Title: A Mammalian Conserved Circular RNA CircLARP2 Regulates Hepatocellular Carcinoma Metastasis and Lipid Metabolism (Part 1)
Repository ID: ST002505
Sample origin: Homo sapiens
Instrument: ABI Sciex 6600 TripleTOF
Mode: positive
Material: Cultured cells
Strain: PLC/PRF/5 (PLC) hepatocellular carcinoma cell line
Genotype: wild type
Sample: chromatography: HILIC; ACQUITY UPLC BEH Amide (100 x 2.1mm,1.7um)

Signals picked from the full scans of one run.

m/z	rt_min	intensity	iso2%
614.482	2.01	4.4e6	-
434.338	2.01	4.3e6	-
478.352	2.01	4.1e6	-
312.325	2.01	4.0e6	-
354.199	2.01	3.2e6	-
242.284	2.01	1.8e6	-
503.341	2.01	1.6e6	-
405.262	2.01	1.4e6	-
344.315	2.01	1.4e6	-
376.318	2.03	3.9e6	-
363.097	2.03	2.0e6	-
583.323	2.03	1.4e6	-
367.284	2.06	3.0e6	-
480.308	2.08	1.7e7	4
570.456	2.08	4.7e6	9
510.355	2.08	4.4e6	-
502.290	2.08	4.2e6	-
508.302	2.08	4.0e6	-
352.320	2.08	2.7e6	-
414.357	2.08	2.5e6	-
524.272	2.08	2.3e6	-
374.302	2.08	1.5e6	-
360.362	2.09	1.2e7	4
529.356	2.09	9.7e6	-
666.433	2.09	4.8e6	7
372.347	2.09	2.5e6	-
268.299	2.09	1.5e6	-
408.294	2.09	1.5e6	-
498.202	2.11	1.6e6	-
497.194	2.11	1.4e6	-
502.326	2.12	2.5e6	-
548.370	2.12	2.1e6	-
496.187	2.12	1.4e6	-
526.430	2.14	3.7e6	-
389.268	2.19	1.3e7	3
482.404	2.19	3.3e6	5
398.262	2.19	2.7e6	-
328.320	2.19	2.1e6	-
414.256	2.19	1.5e6	-
310.310	2.19	1.4e6	-
506.360	2.20	9.3e6	-
302.245	2.20	7.2e6	2
482.360	2.20	7.0e6	6
263.236	2.20	6.5e6	-
559.519	2.20	2.1e6	-
692.448	2.20	1.4e6	19
227.063	2.20	1.4e6	-
364.215	2.22	7.0e6	3
245.226	2.22	2.1e6	-
438.297	2.25	1.4e7	4
460.279	2.25	2.8e6	-
482.261	2.25	2.4e6	-
508.376	2.29	4.9e6	6
536.370	2.34	1.8e6	-
464.313	2.36	4.8e6	5
672.525	2.36	1.5e6	-
650.438	2.39	6.1e6	9
446.420	2.39	6.0e6	5
430.234	2.41	4.5e6	8
534.451	2.41	4.2e6	8
226.146	2.41	3.9e6	-
428.218	2.41	3.4e6	-
429.226	2.41	3.3e6	-
211.123	2.41	1.8e6	-
628.498	2.41	1.7e6	10
309.326	2.45	4.8e6	-
308.143	2.45	1.5e6	-
338.341	2.46	1.4e6	-
354.336	2.48	3.2e6	-
288.921	2.48	2.5e6	-
376.318	2.48	1.5e6	-
424.375	2.50	2.5e6	-
676.454	2.51	2.3e6	-
584.472	2.51	1.9e6	10
300.289	2.54	1.8e6	-
540.446	2.54	1.8e6	-
494.360	2.54	1.5e6	-
370.404	2.54	1.4e6	-
512.336	2.55	1.9e6	7
319.190	2.55	1.8e6	-
415.042	2.59	1.0e7	58
387.267	2.60	8.2e6	-
737.455	2.60	3.0e6	16
428.373	2.63	5.1e6	4
330.246	2.63	3.0e6	5
496.420	2.64	1.4e6	-
546.352	2.68	4.3e6	7
427.302	2.68	4.0e6	-
326.305	2.68	3.0e6	-
376.318	2.73	8.2e6	3
489.260	2.73	3.9e6	5
314.341	2.73	3.1e6	-
348.287	2.73	1.4e6	-
413.282	2.74	2.6e6	-
381.242	2.76	3.0e6	-
336.326	2.76	1.4e6	-
550.386	2.78	6.8e6	7
297.290	2.78	4.6e6	-
511.519	2.78	1.8e6	-
316.321	2.78	1.4e6	-
298.346	2.82	2.3e6	-
504.305	2.83	1.7e6	6
526.287	2.83	1.4e6	-
482.323	2.89	8.0e6	4
304.260	2.90	2.2e7	2
585.532	2.90	1.9e6	-
284.331	2.90	1.6e6	-
392.312	2.90	1.5e6	-
434.218	2.90	1.5e6	-
647.502	2.92	1.9e7	10
270.315	2.92	4.2e6	-
361.252	2.92	2.2e6	-
508.340	2.92	1.6e6	-
660.403	2.92	1.6e6	-
722.524	2.92	1.5e6	-
366.231	2.94	1.4e7	2
407.257	2.94	1.4e7	3
426.288	2.94	5.4e6	-
441.888	2.94	3.7e6	-
226.216	2.94	1.8e6	-
212.200	2.94	1.4e6	-
265.252	2.95	1.4e7	2
582.523	2.95	8.3e6	-
247.241	2.95	6.6e6	-
637.473	2.95	3.2e6	34
928.774	2.95	2.9e6	17
723.159	2.95	2.2e6	-
631.525	2.95	1.9e6	29
918.744	2.95	1.7e6	-
240.232	2.95	1.6e6	-
425.230	2.95	1.4e6	31
353.266	3.02	4.3e6	-
696.507	3.02	2.5e6	9
415.236	3.04	1.9e6	-
283.263	3.04	1.5e6	-
397.292	3.05	1.5e7	3
313.273	3.05	1.7e6	-
508.375	3.07	1.0e7	5
408.308	3.07	4.0e6	-
250.177	3.07	2.4e6	-
228.195	3.09	4.4e6	-
431.384	3.10	8.9e6	5
226.180	3.10	1.6e6	-
510.392	3.23	1.8e6	6
411.308	3.26	1.7e6	-
466.329	3.32	5.4e6	4
431.384	3.39	6.2e6	5
228.196	3.39	2.5e6	-
474.313	3.57	1.7e6	5
447.336	3.62	1.5e6	-
398.435	3.68	1.6e6	3
328.321	3.78	1.7e6	-
552.402	3.96	1.6e6	6
324.326	4.04	1.4e6	-
284.294	4.13	1.1e7	2
306.276	4.13	1.4e6	-
310.310	4.29	3.6e6	2
332.292	4.29	2.0e6	-
443.267	4.51	1.9e6	-
511.255	4.51	1.4e6	-
558.436	4.54	1.2e7	11
381.297	4.54	7.6e6	4
500.466	4.54	1.4e6	7
425.323	4.55	1.0e7	4
536.407	4.59	1.9e6	-
485.503	4.60	3.8e6	7
423.336	4.60	2.2e6	-
358.307	4.60	1.5e6	-
336.325	4.60	1.4e6	-
288.921	4.66	3.4e6	-
209.080	4.71	6.7e6	-
279.158	4.71	4.8e6	-
543.223	4.71	4.5e6	-
464.372	4.71	4.1e6	-
492.404	4.71	2.9e6	-
516.262	4.71	2.4e6	-
611.210	4.71	2.2e6	-
478.388	4.71	2.0e6	-
535.293	4.71	1.9e6	-
865.511	4.71	1.8e6	-
301.140	4.73	1.8e6	-
456.440	4.79	1.6e7	5
449.352	4.90	3.3e6	6
494.360	4.99	3.7e6	4
407.385	5.12	1.4e6	-
539.073	5.26	2.2e6	58
471.105	5.31	8.9e6	59
474.106	5.37	1.4e6	-
473.317	5.38	7.6e6	5
518.375	5.38	3.3e6	6
417.254	5.38	1.7e6	-
606.448	5.96	2.7e6	11
660.425	6.06	4.3e6	10
615.367	6.06	3.9e6	10
688.456	6.06	1.5e6	14
312.325	6.17	3.6e6	-
697.656	6.19	4.5e6	12
889.497	6.19	1.9e6	21
321.314	6.20	2.2e7	2
422.293	6.20	6.4e6	-
303.304	6.20	5.5e6	-
759.627	6.20	5.3e6	13
385.273	6.20	4.9e6	-
490.280	6.20	2.8e6	-
296.294	6.20	2.4e6	-
268.263	6.20	2.1e6	-
254.247	6.20	1.8e6	-
240.232	6.20	1.7e6	-
463.320	6.22	4.3e6	-
482.351	6.22	2.2e6	-
722.531	6.22	1.5e6	-
884.541	6.24	1.6e6	-
849.504	6.25	3.1e6	15
647.511	6.25	2.9e6	-
867.515	6.25	2.5e6	-
220.934	6.27	1.4e6	-
528.498	6.29	2.3e6	-
586.467	6.43	3.5e6	13
513.535	6.48	3.1e6	7
650.474	6.48	1.8e6	9
673.527	6.54	4.1e6	10
451.368	6.54	2.5e6	6
360.323	6.54	1.7e6	-
962.670	6.59	1.1e7	21
955.568	6.59	8.6e6	27
934.639	6.59	6.8e6	20
939.594	6.59	6.7e6	22
676.490	6.73	3.0e6	9
484.472	6.79	1.1e7	6
566.454	6.79	2.1e6	6
344.294	6.82	2.7e6	-
615.367	7.04	3.5e6	12
660.425	7.04	2.7e6	10
661.527	7.05	4.2e6	9
776.578	7.12	1.3e7	13
798.561	7.12	2.1e6	19
780.537	7.21	4.9e6	10
719.568	7.21	4.2e6	13
664.490	7.23	1.4e6	11
736.525	7.25	2.8e6	14
752.521	7.30	9.7e6	14
498.487	7.30	1.5e6	-
1394.775	7.32	1.9e6	30
636.495	7.32	1.4e6	10
1372.793	7.34	3.4e6	33
687.542	7.34	2.2e6	10
701.477	7.34	1.7e6	9
597.487	7.35	2.5e6	10
691.537	7.37	2.9e6	11
734.532	7.41	1.4e6	-
556.529	7.46	8.4e6	8
512.466	7.46	1.5e6	-
780.538	7.48	7.8e6	9
905.513	7.48	2.3e6	19
623.502	7.49	6.1e6	13
662.510	7.56	3.5e6	9
608.464	7.58	1.1e7	7
634.479	7.58	5.7e6	-
690.505	7.58	3.9e6	13
630.445	7.58	1.5e6	-
717.553	7.60	1.8e7	13
712.526	7.60	4.1e6	14
1373.824	7.60	3.5e6	42
996.644	7.60	2.6e6	26
838.557	7.60	2.3e6	29
978.634	7.60	1.5e6	-
339.289	7.62	9.7e6	-
1018.626	7.62	4.8e6	19
843.513	7.62	4.4e6	-
806.553	7.62	4.1e6	-
1338.787	7.62	4.0e6	35
739.534	7.62	4.0e6	7
1401.856	7.62	3.3e6	40
1394.749	7.62	3.0e6	41
1400.761	7.63	3.0e6	39
866.589	7.63	2.8e6	18
726.505	7.63	2.7e6	-
865.494	7.63	2.0e6	19
776.518	7.63	1.7e6	-
754.536	7.65	1.2e7	15
750.562	7.65	6.0e6	12
738.543	7.67	1.4e6	-
878.567	7.68	6.9e6	19
385.273	7.68	4.1e6	-
844.515	7.68	2.3e6	-
611.502	7.68	2.0e6	20
442.353	7.68	1.7e6	-
702.505	7.70	9.0e6	10
264.268	7.70	1.7e6	-
1175.700	7.72	7.5e6	23
682.560	7.72	2.3e6	15
1085.669	7.72	2.0e6	35
1197.682	7.72	1.9e6	32
1145.659	7.72	1.5e6	31
429.372	7.72	1.5e6	-
1153.718	7.73	9.5e6	24
520.508	7.73	4.1e6	-
1135.708	7.73	2.7e6	20
785.510	7.73	2.4e6	-
716.521	7.75	5.8e6	-
803.520	7.75	3.8e6	-
821.530	7.75	3.2e6	17
713.497	7.79	1.1e7	16
765.510	7.79	7.1e6	-
638.450	7.79	6.2e6	-
1372.060	7.79	5.4e6	33
1044.642	7.79	4.7e6	-
1022.660	7.79	4.1e6	18
827.481	7.79	2.9e6	-
1350.078	7.79	2.5e6	-
1004.649	7.79	1.5e6	-
895.468	7.79	1.4e6	-
759.495	7.80	3.6e6	23
736.490	7.80	3.1e6	-
657.531	7.80	2.6e6	-
688.526	7.80	2.1e6	-
750.502	7.80	1.8e6	-
694.515	7.80	1.5e6	-
518.492	7.80	1.4e6	-
340.357	7.82	5.5e6	-
366.372	7.82	4.4e6	-
776.577	7.82	4.1e6	-
722.533	7.82	2.7e6	-
794.552	7.82	1.5e6	-
573.486	7.82	1.4e6	-
800.518	7.84	1.2e7	11
623.502	7.84	4.8e6	-
311.257	7.84	1.7e6	-
816.493	7.84	1.7e6	-
868.504	7.84	1.5e6	-
1356.003	7.91	4.0e6	37
834.591	7.91	2.8e6	-
614.498	7.91	1.7e6	-
492.476	7.91	1.5e6	-
816.582	7.91	1.5e6	-
750.539	7.91	1.4e6	-
768.474	7.92	5.7e6	-
1377.987	7.92	3.5e6	-
856.573	7.92	2.7e6	16
762.457	7.92	1.4e6	-
641.413	7.94	1.9e6	-
716.461	7.95	5.3e6	-
649.517	7.97	8.8e6	-
766.535	7.97	7.1e6	-
599.502	7.97	5.4e6	-
750.565	7.97	3.5e6	-
824.578	7.97	2.8e6	-
785.509	7.97	2.6e6	-
926.573	7.97	2.4e6	-
842.507	7.97	1.9e6	-
931.528	7.97	1.5e6	-
894.521	7.97	1.4e6	-
909.546	7.97	1.4e6	-
791.526	7.99	3.8e6	-
1401.037	7.99	3.6e6	-
1379.061	7.99	3.1e6	-
826.534	8.00	1.4e7	16
739.512	8.00	8.7e6	11
1424.090	8.00	7.3e6	47
1402.114	8.00	4.6e6	41
664.466	8.00	3.7e6	-
1528.087	8.00	2.5e6	-
720.530	8.00	1.8e6	-
853.497	8.00	1.8e6	-
1505.106	8.00	1.8e6	-
854.567	8.02	9.6e6	-
748.547	8.02	6.6e6	-
683.547	8.02	2.5e6	-
742.476	8.09	1.3e7	8
1430.015	8.09	1.2e7	42
716.520	8.09	8.5e6	-
1405.072	8.09	8.4e6	31
794.490	8.09	7.9e6	-
808.511	8.09	7.4e6	17
1427.053	8.09	6.9e6	-
880.585	8.09	4.9e6	76
860.607	8.09	4.3e6	-
788.472	8.09	3.6e6	-
667.429	8.09	3.4e6	-
550.489	8.09	3.0e6	-
842.596	8.09	2.9e6	-
1508.067	8.09	2.8e6	-
283.262	8.09	2.4e6	-
256.263	8.09	2.4e6	-
518.492	8.09	2.3e6	-
1358.811	8.09	2.0e6	-
723.994	8.09	1.8e6	-
856.461	8.09	1.8e6	-
719.569	8.10	2.3e6	-
863.495	8.10	1.6e6	-
1216.015	8.14	3.0e6	-
1563.045	8.14	2.0e6	-
794.555	8.15	2.6e6	-
876.558	8.17	1.2e7	19
852.556	8.17	4.3e6	-
903.495	8.17	3.1e6	-
1585.026	8.17	1.5e6	-
881.513	8.18	1.3e7	13
859.531	8.18	1.1e7	20
904.586	8.18	8.8e6	15
